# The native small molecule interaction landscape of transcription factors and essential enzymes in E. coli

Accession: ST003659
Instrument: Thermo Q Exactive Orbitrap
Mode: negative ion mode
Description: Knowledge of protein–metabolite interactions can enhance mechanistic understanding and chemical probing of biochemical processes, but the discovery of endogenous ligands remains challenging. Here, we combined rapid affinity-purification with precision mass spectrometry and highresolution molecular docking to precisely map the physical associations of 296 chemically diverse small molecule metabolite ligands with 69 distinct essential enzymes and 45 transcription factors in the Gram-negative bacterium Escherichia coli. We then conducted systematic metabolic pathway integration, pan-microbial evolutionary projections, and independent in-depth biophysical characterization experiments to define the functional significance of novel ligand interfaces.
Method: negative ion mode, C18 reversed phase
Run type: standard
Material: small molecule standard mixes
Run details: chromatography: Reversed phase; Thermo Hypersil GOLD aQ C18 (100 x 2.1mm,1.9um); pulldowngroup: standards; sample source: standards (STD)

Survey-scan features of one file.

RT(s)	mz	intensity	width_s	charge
516	432.231	3.7e4	9	-
517	325.165	5.2e4	126	-
517	521.296	4.8e4	74	-
517	553.284	3.6e4	16	-
518	380.933	6.6e4	125	-
518	417.249	6.3e4	193	-
518	312.946	5.6e4	125	-
518	365.181	4.5e4	14	-
518	413.254	4.3e4	9	-
518	214.152	4.2e4	103	-
518	719.655	3.8e4	14	-
518	305.160	3.7e4	6	-
520	452.455	9.3e4	32	-
520	343.212	5.2e4	131	-
520	457.244	4.4e4	37	-
520	458.901	4.2e4	14	-
520	274.971	3.8e4	14	-
521	605.478	5.3e4	7	-
521	256.199	5.0e4	152	-
521	231.123	4.6e4	45	-
521	375.238	4.4e4	88	-
521	467.205	3.7e4	5	-
521	399.275	3.6e4	25	-
521	411.202	3.5e4	6	-
522	605.587	7.8e4	30	-
523	314.983	5.7e4	99	-
523	451.254	4.9e4	69	-
524	487.254	6.3e4	170	-
524	419.227	5.9e4	154	-
524	253.108	4.3e4	53	-
524	467.250	4.3e4	44	-
524	173.081	3.9e4	5	-
524	668.860	3.9e4	14	-
524	549.291	3.8e4	21	-
525	531.316	5.6e4	164	-
525	545.295	4.8e4	85	-
525	511.274	4.4e4	20	-
525	572.850	4.4e4	22	-
525	299.222	3.8e4	13	-
525	383.243	3.6e4	9	-
526	571.497	1.2e5	6	-
526	817.559	6.3e4	5	-
526	373.223	5.7e4	165	-
526	283.228	5.3e4	75	-
526	243.087	4.5e4	88	-
526	329.233	4.1e4	33	-
526	303.181	3.9e4	20	-
526	151.039	3.9e4	40	-
527	257.212	3.8e4	16	-
527	255.087	3.5e4	10	-
527	476.869	3.3e4	10	-
528	461.275	4.5e4	8	-
528	301.202	4.3e4	17	-
528	157.086	4.3e4	132	-
528	224.973	3.9e4	12	-
528	495.243	3.7e4	8	-
528	339.144	3.5e4	15	-
529	554.886	7.4e4	103	-
529	481.227	4.3e4	25	-
530	379.197	5.4e4	176	-
530	385.223	5.4e4	144	-
531	397.223	5.1e4	158	-
531	177.091	3.3e4	8	-
532	322.928	6.8e4	106	-
532	170.943	4.2e4	30	-
532	393.213	3.7e4	13	-
533	240.928	7.3e4	137	-
534	650.868	7.4e4	104	-
534	254.941	5.5e4	129	-
534	353.160	4.6e4	63	-
534	285.207	4.6e4	63	-
534	173.044	4.3e4	110	-
534	403.233	4.1e4	24	-
534	245.139	4.0e4	6	-
534	287.071	4.0e4	15	-
534	253.144	3.2e4	16	-
535	517.301	5.3e4	140	-
535	646.857	4.9e4	68	-
535	409.162	4.5e4	10	-
535	505.301	3.8e4	12	-
536	445.208	6.5e4	150	-
536	373.150	3.9e4	34	-
536	397.186	3.9e4	18	-
536	353.197	3.7e4	12	-
537	831.576	1.3e5	6	1
537	839.574	4.4e4	16	-
537	557.298	4.2e4	9	-
537	383.316	3.9e4	15	-
537	325.274	3.6e4	7	-
538	229.144	5.8e4	196	-
538	431.191	5.4e4	120	-
538	271.191	5.0e4	123	-
538	467.373	4.8e4	26	-
538	417.177	4.8e4	75	-
538	409.332	4.4e4	96	-
538	460.330	4.0e4	10	-
538	287.186	3.9e4	17	-
539	448.920	1.1e5	101	-
539	407.228	5.2e4	123	-
539	717.712	5.2e4	68	-
539	257.175	4.9e4	102	-
539	383.207	4.8e4	83	-
539	462.936	4.4e4	22	-
539	215.164	4.2e4	15	-
539	531.280	3.9e4	10	-
539	153.091	3.7e4	26	-
540	464.897	9.8e4	146	-
540	391.233	5.5e4	135	-
540	549.560	4.8e4	11	-
540	577.322	4.4e4	12	-
540	214.058	4.2e4	80	-
540	365.181	4.1e4	30	-
540	253.108	4.0e4	12	-
540	605.354	3.2e4	9	-
542	855.592	3.9e4	10	-
543	195.102	5.5e4	177	-
543	561.290	5.4e4	136	-
543	363.166	4.6e4	17	-
543	339.145	3.9e4	7	-
544	211.097	6.0e4	169	-
544	269.103	4.6e4	18	-
544	290.090	4.2e4	17	-
545	191.107	4.2e4	8	-
545	308.081	4.1e4	10	-
546	440.955	5.1e4	49	-
546	297.170	4.0e4	16	-
548	502.137	6.1e4	129	-
548	504.863	5.5e4	55	-
548	437.399	4.5e4	21	-
548	545.296	4.4e4	6	-
548	257.212	3.9e4	18	-
548	253.144	3.8e4	11	-
549	313.129	7.0e4	182	-
549	253.108	4.1e4	10	-
550	197.060	4.6e4	135	-
550	398.246	3.6e4	12	-
551	348.961	7.3e4	79	-
551	374.928	6.3e4	216	-
551	284.931	5.4e4	26	-
551	431.265	4.4e4	7	-
551	243.066	4.2e4	12	-
551	511.892	3.8e4	8	-
552	479.483	6.4e4	41	-
552	535.311	5.1e4	153	-
552	303.145	4.0e4	16	-
553	572.850	6.6e4	25	-
553	224.974	4.9e4	31	-
553	272.907	4.9e4	60	-
553	363.942	4.3e4	18	-
554	537.290	4.9e4	25	-
554	287.150	4.1e4	28	-
555	383.243	4.2e4	11	-
558	546.905	4.2e4	23	-
558	375.238	3.8e4	7	-
558	353.198	3.3e4	5	-
559	403.270	5.0e4	11	-
559	646.865	4.8e4	7	-
559	363.166	4.0e4	6	-
559	549.560	3.7e4	9	-
560	494.502	5.2e4	33	-
560	437.239	4.9e4	28	-
560	462.936	3.6e4	8	-
561	475.218	6.4e4	142	-
561	473.238	5.8e4	146	-
561	340.894	5.4e4	82	-
561	443.905	5.3e4	21	-
561	197.993	4.9e4	17	-
561	467.205	4.9e4	24	-
561	511.293	4.6e4	21	-
561	407.228	3.9e4	8	-
561	365.181	3.8e4	6	-
562	829.604	5.1e4	6	-
562	594.163	5.0e4	19	-
562	309.174	4.6e4	33	-
562	533.260	4.2e4	7	-
563	284.931	4.8e4	11	-
563	348.984	3.7e4	14	-
564	208.996	5.0e4	39	-
564	808.586	4.1e4	19	-
566	352.910	5.4e4	37	-
567	451.254	4.5e4	17	-
568	791.552	5.6e4	64	-
568	708.830	4.9e4	34	-
569	517.264	5.7e4	135	-
569	295.227	4.9e4	22	-
569	408.933	4.6e4	26	-
570	637.589	4.7e4	20	-
570	271.191	4.7e4	11	-
570	327.254	4.1e4	21	-
570	290.090	4.0e4	9	-
570	467.303	4.0e4	9	-
571	578.880	8.0e4	63	-
571	430.927	6.8e4	51	-
571	662.843	6.7e4	78	-
571	444.901	5.7e4	12	-
571	502.137	5.3e4	11	-
571	256.199	4.5e4	12	-
571	353.935	4.1e4	9	-
571	549.327	4.0e4	5	-
571	398.912	3.7e4	10	-
